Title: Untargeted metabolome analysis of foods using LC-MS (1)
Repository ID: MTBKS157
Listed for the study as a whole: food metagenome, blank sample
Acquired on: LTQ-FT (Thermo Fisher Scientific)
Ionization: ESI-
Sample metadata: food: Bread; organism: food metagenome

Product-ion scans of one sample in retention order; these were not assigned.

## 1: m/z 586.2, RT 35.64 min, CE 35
454.3 ... 4
470.6 ... 12
471.3 ... 30
550.1 ... 4
551.3 ... 4
568.2 ... 100

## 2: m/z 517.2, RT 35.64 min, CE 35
160.0 ... 26
175.0 ... 90
177.9 ... 5
186.9 ... 2
193.0 ... 89
217.1 ... 4
234.9 ... 4
265.1 ... 2
295.1 ... 2
337.1 ... 100
341.3 ... 9
427.3 ... 2
451.3 ... 3
471.1 ... 11
490.9 ... 2
494.8 ... 2
498.8 ... 3

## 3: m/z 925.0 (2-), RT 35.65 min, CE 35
699.1 ... 15
708.1 ... 8
716.7 ... 5
733.3 ... 4
763.0 ... 5
772.0 ... 24
780.9 ... 20
822.4 ... 30
840.3 ... 4
871.4 ... 17
872.1 ... 6
881.1 ... 5
885.2 ... 13
894.1 ... 25
898.3 ... 12
901.0 ... 11
902.9 ... 12
906.9 ... 100
907.5 ... 96
991.3 ... 11
1009.4 ... 14
1416.5 ... 6

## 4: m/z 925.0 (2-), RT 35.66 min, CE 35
698.9 ... 4
699.6 ... 3
707.8 ... 4
716.6 ... 3
737.0 ... 3
772.2 ... 18
781.0 ... 11
781.8 ... 3
789.9 ... 4
822.4 ... 13
823.4 ... 7
871.6 ... 11
885.1 ... 8
894.2 ... 24
898.7 ... 6
901.1 ... 11
903.2 ... 14
906.9 ... 51
907.6 ... 100
908.5 ... 6
1009.5 ... 7
1010.5 ... 5

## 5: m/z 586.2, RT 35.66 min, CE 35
454.2 ... 3
471.3 ... 31
472.3 ... 8
550.1 ... 3
551.2 ... 4
568.2 ... 100
569.3 ... 32

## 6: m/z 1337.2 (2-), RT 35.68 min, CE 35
637.3 ... 6
1212.4 ... 13
1221.0 ... 4
1229.8 ... 4
1278.0 ... 3
1301.4 ... 4
1307.1 ... 4
1307.8 ... 5
1313.8 ... 14
1316.5 ... 4
1322.4 ... 100
1989.0 ... 4
1990.0 ... 4

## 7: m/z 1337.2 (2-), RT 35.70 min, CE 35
637.4 ... 7
1203.5 ... 2
1212.1 ... 13
1220.7 ... 2
1229.8 ... 5
1277.7 ... 3
1301.2 ... 2
1307.2 ... 10
1313.5 ... 14
1322.2 ... 100
1959.0 ... 2
1970.9 ... 2
1989.1 ... 9

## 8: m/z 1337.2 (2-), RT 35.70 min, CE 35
637.3 ... 4
1204.0 ... 2
1212.2 ... 3
1212.8 ... 11
1221.1 ... 4
1230.0 ... 3
1278.1 ... 2
1301.8 ... 2
1307.8 ... 7
1313.6 ... 4
1314.3 ... 10
1316.6 ... 3
1322.8 ... 100
1989.0 ... 2
1989.9 ... 5

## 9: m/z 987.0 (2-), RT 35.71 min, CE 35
808.4 ... 13
809.1 ... 32
817.5 ... 19
857.6 ... 38
858.5 ... 85
859.6 ... 36
866.2 ... 34
871.4 ... 19
880.6 ... 11
895.7 ... 10
948.4 ... 8
957.3 ... 83
958.0 ... 14
963.2 ... 42
966.3 ... 29
969.3 ... 67
970.0 ... 44
972.3 ... 9
978.1 ... 86
1097.5 ... 100
1098.6 ... 60
1617.6 ... 11

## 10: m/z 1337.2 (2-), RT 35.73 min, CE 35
637.3 ... 6
1212.4 ... 15
1220.9 ... 5
1229.9 ... 4
1277.9 ... 4
1301.4 ... 4
1307.4 ... 8
1313.8 ... 12
1316.0 ... 2
1322.4 ... 100
1988.9 ... 6
1989.9 ... 3

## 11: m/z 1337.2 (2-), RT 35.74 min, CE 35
637.3 ... 6
638.3 ... 2
1212.2 ... 2
1212.8 ... 10
1221.0 ... 3
1230.1 ... 4
1278.1 ... 3
1278.8 ... 3
1301.8 ... 2
1307.5 ... 5
1308.3 ... 3
1313.6 ... 3
1314.2 ... 9
1314.9 ... 2
1316.7 ... 3
1322.8 ... 100
1960.0 ... 2
1988.9 ... 2
1990.0 ... 6
1990.9 ... 3

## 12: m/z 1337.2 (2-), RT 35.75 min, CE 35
637.3 ... 10
1203.4 ... 2
1212.2 ... 15
1220.7 ... 4
1229.8 ... 4
1277.7 ... 6
1301.1 ... 4
1307.2 ... 11
1313.4 ... 13
1316.1 ... 4
1322.2 ... 100
1958.9 ... 4
1971.0 ... 3
1988.9 ... 10

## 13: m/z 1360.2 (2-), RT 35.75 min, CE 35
402.1 ... 71
1225.3 ... 33
1227.5 ... 11
1284.4 ... 45
1342.3 ... 51
1630.6 ... 45
1856.6 ... 100
1897.3 ... 16
1938.2 ... 14
1953.6 ... 16
1965.7 ... 86
1978.7 ... 42
1988.3 ... 18
1991.3 ... 20
1992.5 ... 79

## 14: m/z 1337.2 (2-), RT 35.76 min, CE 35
637.3 ... 10
638.4 ... 4
1203.7 ... 4
1212.8 ... 27
1213.8 ... 2
1221.2 ... 6
1221.9 ... 4
1230.3 ... 7
1278.5 ... 8
1302.3 ... 4
1307.9 ... 12
1308.8 ... 3
1314.0 ... 20
1314.8 ... 11
1316.9 ... 7
1322.7 ... 100
1323.3 ... 100
1960.0 ... 3
1971.9 ... 3
1988.9 ... 3
1990.0 ... 9
1991.0 ... 5

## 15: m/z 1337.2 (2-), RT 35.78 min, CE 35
637.3 ... 7
1203.5 ... 2
1212.4 ... 14
1221.0 ... 6
1229.8 ... 4
1277.5 ... 2
1301.1 ... 2
1307.1 ... 4
1307.8 ... 6
1313.3 ... 6
1314.0 ... 11
1316.1 ... 3
1316.7 ... 2
1322.4 ... 100
1962.0 ... 4
1988.9 ... 5
1990.0 ... 5

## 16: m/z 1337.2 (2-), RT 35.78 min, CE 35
637.3 ... 8
1203.9 ... 3
1212.4 ... 14
1213.1 ... 6
1220.6 ... 3
1221.4 ... 5
1230.0 ... 4
1278.0 ... 4
1278.8 ... 2
1301.3 ... 2
1307.0 ... 3
1307.8 ... 8
1313.5 ... 8
1314.1 ... 8
1314.8 ... 5
1316.7 ... 4
1322.5 ... 100
1323.2 ... 37
1958.9 ... 2
1989.0 ... 5
1990.0 ... 6
1991.0 ... 2

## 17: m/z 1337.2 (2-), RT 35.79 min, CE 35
637.4 ... 5
655.4 ... 2
1203.3 ... 3
1212.1 ... 14
1220.6 ... 5
1229.7 ... 5
1277.7 ... 5
1301.2 ... 4
1307.1 ... 8
1313.4 ... 16
1316.1 ... 4
1322.1 ... 100
1958.9 ... 3
1970.8 ... 3
1989.0 ... 8

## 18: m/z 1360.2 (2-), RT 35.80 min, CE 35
970.7 ... 2
1098.7 ... 2
1199.0 ... 3
1224.1 ... 2
1263.8 ... 2
1280.5 ... 7
1288.4 ... 3
1297.1 ... 6
1300.4 ... 3
1307.3 ... 4
1320.1 ... 3
1329.5 ... 7
1345.4 ... 2
1960.4 ... 100
1989.9 ... 3

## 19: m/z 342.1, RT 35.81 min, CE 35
134.0 ... 100
162.0 ... 28
179.9 ... 63
324.0 ... 2

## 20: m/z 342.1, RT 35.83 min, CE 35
133.9 ... 100
161.9 ... 22
179.4 ... 3
180.0 ... 57
324.1 ... 2

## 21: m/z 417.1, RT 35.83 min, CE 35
166.9 ... 13
209.0 ... 2
227.0 ... 43
231.0 ... 6
241.1 ... 12
249.1 ... 78
255.1 ... 7
267.2 ... 42
309.2 ... 2
355.3 ... 5
357.1 ... 12
385.2 ... 63
399.2 ... 100

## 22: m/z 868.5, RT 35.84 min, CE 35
483.4 ... 44
495.5 ... 14
513.3 ... 51
525.4 ... 3
537.3 ... 3
555.5 ... 6
606.5 ... 3
624.3 ... 4
705.1 ... 3
749.6 ... 3
761.6 ... 3
778.8 ... 2
779.5 ... 12
823.3 ... 4
831.0 ... 11
832.0 ... 3
835.3 ... 6
838.0 ... 15
838.6 ... 100
845.5 ... 6
846.5 ... 7
850.5 ... 66

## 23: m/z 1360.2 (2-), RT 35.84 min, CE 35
601.4 ... 12
658.4 ... 31
1181.6 ... 27
1211.8 ... 43
1256.6 ... 15
1274.9 ... 11
1297.3 ... 20
1301.6 ... 11
1309.8 ... 12
1315.7 ... 21
1327.2 ... 43
1329.4 ... 100
1330.3 ... 24
1335.0 ... 22
1336.3 ... 31
1338.0 ... 37
1341.7 ... 17
1342.7 ... 19
1345.3 ... 26
1497.8 ... 10
1930.4 ... 23
1991.6 ... 15

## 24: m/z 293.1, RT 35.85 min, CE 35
88.8 ... 2
100.9 ... 7
113.0 ... 6
118.8 ... 5
130.9 ... 100
143.0 ... 3
173.0 ... 11
187.1 ... 4
203.0 ... 5
249.2 ... 3

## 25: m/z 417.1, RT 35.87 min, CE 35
167.0 ... 11
227.1 ... 50
231.1 ... 3
241.1 ... 9
249.1 ... 79
255.1 ... 7
267.2 ... 38
309.2 ... 2
355.2 ... 5
357.2 ... 13
373.1 ... 3
385.1 ... 59
399.2 ... 100

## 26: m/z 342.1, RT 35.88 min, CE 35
134.0 ... 100
162.0 ... 23
180.0 ... 47
324.0 ... 4

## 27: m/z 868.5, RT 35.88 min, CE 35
468.4 ... 2
483.3 ... 33
494.8 ... 3
495.4 ... 13
513.3 ... 44
555.4 ... 11
594.4 ... 4
624.4 ... 3
625.5 ... 3
652.4 ... 3
735.3 ... 2
749.5 ... 4
779.4 ... 15
816.7 ... 3
834.9 ... 3
838.6 ... 100
845.9 ... 13
846.8 ... 3
850.0 ... 8
850.6 ... 50
851.5 ... 3
852.9 ... 8

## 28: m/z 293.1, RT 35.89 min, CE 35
88.9 ... 3
101.0 ... 6
113.0 ... 8
118.9 ... 6
130.0 ... 2
131.0 ... 100
143.1 ... 3
173.0 ... 6
185.0 ... 3
203.1 ... 3
257.1 ... 2
275.1 ... 3

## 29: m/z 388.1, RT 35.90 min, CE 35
342.0 ... 100
344.3 ... 4
357.4 ... 3

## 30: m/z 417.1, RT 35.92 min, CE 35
153.0 ... 3
167.0 ... 12
227.1 ... 49
231.1 ... 4
241.1 ... 9
249.1 ... 79
255.1 ... 9
267.1 ... 45
355.2 ... 5
357.2 ... 13
385.1 ... 48
399.2 ... 100

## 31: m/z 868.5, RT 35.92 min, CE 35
483.4 ... 32
495.3 ... 14
513.4 ... 38
555.5 ... 8
652.3 ... 4
715.0 ... 3
730.4 ... 3
735.4 ... 4
749.6 ... 6
778.0 ... 4
779.5 ... 13
823.2 ... 4
831.5 ... 3
832.4 ... 4
835.1 ... 11
838.5 ... 100
845.9 ... 6
847.2 ... 3
850.5 ... 75
851.5 ... 3
853.0 ... 8
853.8 ... 3

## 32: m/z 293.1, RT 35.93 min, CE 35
88.9 ... 4
100.9 ... 6
113.0 ... 6
130.3 ... 4
130.9 ... 100
142.9 ... 2
173.0 ... 7

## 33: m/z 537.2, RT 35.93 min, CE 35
163.0 ... 7
307.1 ... 100
332.4 ... 2
361.4 ... 3
490.8 ... 74
493.2 ... 4
495.4 ... 3
521.4 ... 7
522.3 ... 28

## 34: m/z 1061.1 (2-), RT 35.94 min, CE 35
450.3 ... 3
877.5 ... 9
892.7 ... 17
909.8 ... 4
973.2 ... 17
997.6 ... 3
1017.6 ... 14
1037.4 ... 20
1038.1 ... 3
1043.0 ... 4
1043.7 ... 9
1046.4 ... 100
1047.1 ... 19
1052.2 ... 5
1052.9 ... 3
1398.8 ... 5
1428.6 ... 3
1470.7 ... 3
1500.6 ... 7
1501.7 ... 3
1958.8 ... 5
1976.8 ... 4

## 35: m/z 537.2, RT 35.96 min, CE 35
162.9 ... 4
307.1 ... 100
361.3 ... 9
436.6 ... 2
490.3 ... 8
491.0 ... 90
501.4 ... 3
505.5 ... 2
519.4 ... 5
521.4 ... 7
522.4 ... 36
523.6 ... 6
528.0 ... 3

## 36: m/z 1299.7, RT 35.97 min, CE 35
1211.6 ... 9
1225.7 ... 11
1237.6 ... 7
1255.6 ... 100
1269.6 ... 10
1281.6 ... 5

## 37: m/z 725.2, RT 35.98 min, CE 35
323.1 ... 4
353.1 ... 50
365.2 ... 4
383.2 ... 36
413.1 ... 14
425.1 ... 8
443.2 ... 100
471.2 ... 5
473.3 ... 23
527.2 ... 13
569.0 ... 4
634.6 ... 9
635.3 ... 37
664.3 ... 5
665.3 ... 22
677.0 ... 4
679.5 ... 4
689.3 ... 9
693.5 ... 5
702.2 ... 9
703.5 ... 4
707.1 ... 17

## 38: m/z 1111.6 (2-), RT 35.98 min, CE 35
973.3 ... 3
1061.3 ... 14
1062.2 ... 3
1074.8 ... 19
1075.7 ... 2
1080.4 ... 4
1081.4 ... 8
1089.9 ... 100
1096.6 ... 6
1097.3 ... 4
1601.8 ... 2
1959.8 ... 4
1991.9 ... 6

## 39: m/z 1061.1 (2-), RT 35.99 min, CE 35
450.4 ... 4
451.3 ... 4
735.1 ... 3
756.4 ... 4
837.3 ... 3
892.7 ... 8
973.2 ... 16
974.1 ... 5
980.2 ... 4
1017.6 ... 6
1028.8 ... 6
1037.3 ... 11
1038.1 ... 4
1043.6 ... 8
1046.3 ... 100
1047.3 ... 15
1052.5 ... 5
1142.7 ... 4
1398.8 ... 4
1470.6 ... 4
1500.7 ... 6
1501.8 ... 5

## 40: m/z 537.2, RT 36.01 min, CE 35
307.2 ... 55
361.4 ... 9
386.1 ... 9
490.4 ... 100
491.1 ... 66
493.3 ... 34
521.6 ... 19
522.4 ... 98

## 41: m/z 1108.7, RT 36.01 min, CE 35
1078.7 ... 100
1086.1 ... 2

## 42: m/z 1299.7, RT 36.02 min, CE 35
1211.6 ... 10
1225.6 ... 11
1237.6 ... 4
1255.7 ... 100
1269.7 ... 14
1281.5 ... 7

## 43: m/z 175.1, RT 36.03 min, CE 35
85.0 ... 56
113.0 ... 58
114.9 ... 100
128.8 ... 20
131.0 ... 10
156.9 ... 54

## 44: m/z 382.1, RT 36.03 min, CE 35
113.9 ... 2
144.1 ... 2
158.1 ... 37
174.1 ... 15
202.0 ... 100
218.0 ... 3
220.1 ... 62
237.0 ... 23
249.1 ... 72
262.1 ... 11
266.3 ... 5
292.1 ... 3
338.2 ... 4
346.1 ... 7
363.2 ... 2

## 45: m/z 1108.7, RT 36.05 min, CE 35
1078.7 ... 100
1086.2 ... 2

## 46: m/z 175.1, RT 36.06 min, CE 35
85.0 ... 69
112.9 ... 50
115.0 ... 100
128.7 ... 19
130.9 ... 12
157.0 ... 56

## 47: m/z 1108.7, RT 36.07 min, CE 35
1078.7 ... 78
1079.7 ... 100
1091.8 ... 3

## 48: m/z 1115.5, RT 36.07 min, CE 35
466.4 ... 3
917.7 ... 2
951.9 ... 5
970.3 ... 4
996.4 ... 7
997.8 ... 3
1009.4 ... 6
1014.4 ... 9
1026.9 ... 3
1027.5 ... 23
1034.1 ... 2
1041.5 ... 11
1053.4 ... 20
1059.6 ... 3
1061.6 ... 3
1070.2 ... 3
1071.4 ... 100
1072.1 ... 3
1079.3 ... 6
1085.5 ... 27
1094.6 ... 3
1097.4 ... 33

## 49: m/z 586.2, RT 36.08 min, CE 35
471.2 ... 25
550.2 ... 5
551.3 ... 2
568.2 ... 100

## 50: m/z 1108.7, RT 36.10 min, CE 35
1078.6 ... 100
1090.4 ... 3

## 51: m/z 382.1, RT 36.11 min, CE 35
132.1 ... 3
157.9 ... 31
173.9 ... 5
202.0 ... 100
220.0 ... 67
230.9 ... 4
237.0 ... 33
249.1 ... 69
262.2 ... 5
266.1 ... 4
337.0 ... 2
364.3 ... 2

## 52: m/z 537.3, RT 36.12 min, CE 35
163.0 ... 2
203.8 ... 3
307.1 ... 14
332.2 ... 5
361.4 ... 11
490.7 ... 8
492.6 ... 2
493.4 ... 4
495.3 ... 7
521.4 ... 23
522.4 ... 100
523.4 ... 14

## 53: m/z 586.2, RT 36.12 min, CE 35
454.3 ... 3
471.2 ... 23
551.2 ... 2
568.3 ... 100

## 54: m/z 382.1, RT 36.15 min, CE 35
158.0 ... 25
174.0 ... 5
202.1 ... 100
204.1 ... 2
220.0 ... 51
237.2 ... 27
249.1 ... 73
249.9 ... 2
262.2 ... 10
266.3 ... 4

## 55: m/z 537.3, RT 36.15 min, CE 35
307.0 ... 6
332.4 ... 4
361.4 ... 10
362.4 ... 4
450.5 ... 2
464.5 ... 3
478.4 ... 3
479.4 ... 2
490.7 ... 7
492.5 ... 2
493.3 ... 5
495.4 ... 8
519.5 ... 3
521.4 ... 33
522.4 ... 100
523.4 ... 13

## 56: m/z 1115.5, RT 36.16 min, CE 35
798.7 ... 2
842.4 ... 5
917.4 ... 3
952.6 ... 4
970.5 ... 4
984.3 ... 3
994.6 ... 2
996.4 ... 5
997.6 ... 5
1009.4 ... 7
1014.6 ... 5
1027.4 ... 17
1041.6 ... 10
1053.4 ... 16
1071.6 ... 100
1085.4 ... 13
1094.0 ... 3
1097.5 ... 27
1100.3 ... 2

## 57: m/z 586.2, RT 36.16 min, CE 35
454.2 ... 3
471.3 ... 20
568.2 ... 100

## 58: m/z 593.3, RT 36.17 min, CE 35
413.3 ... 2
431.4 ... 100
473.3 ... 5
503.4 ... 51
515.4 ... 4
533.3 ... 6
562.7 ... 4
574.8 ... 4
575.5 ... 5

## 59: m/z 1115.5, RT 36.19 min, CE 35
842.5 ... 3
952.5 ... 4
970.5 ... 4
996.3 ... 5
997.4 ... 6
1009.5 ... 4
1014.6 ... 5
1027.5 ... 13
1041.2 ... 9
1053.4 ... 14
1071.4 ... 100
1085.6 ... 17
1097.5 ... 21
1100.5 ... 3

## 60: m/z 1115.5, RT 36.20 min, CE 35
798.5 ... 4
842.8 ... 5
996.7 ... 4
997.5 ... 9
1009.4 ... 4
1010.5 ... 9
1014.6 ... 11
1027.4 ... 13
1028.5 ... 12
1041.5 ... 10
1042.4 ... 11
1053.5 ... 25
1054.5 ... 21
1068.4 ... 4
1071.5 ... 100
1072.6 ... 88
1085.5 ... 15
1086.4 ... 21
1093.8 ... 5
1094.7 ... 4
1097.5 ... 24
1098.5 ... 30
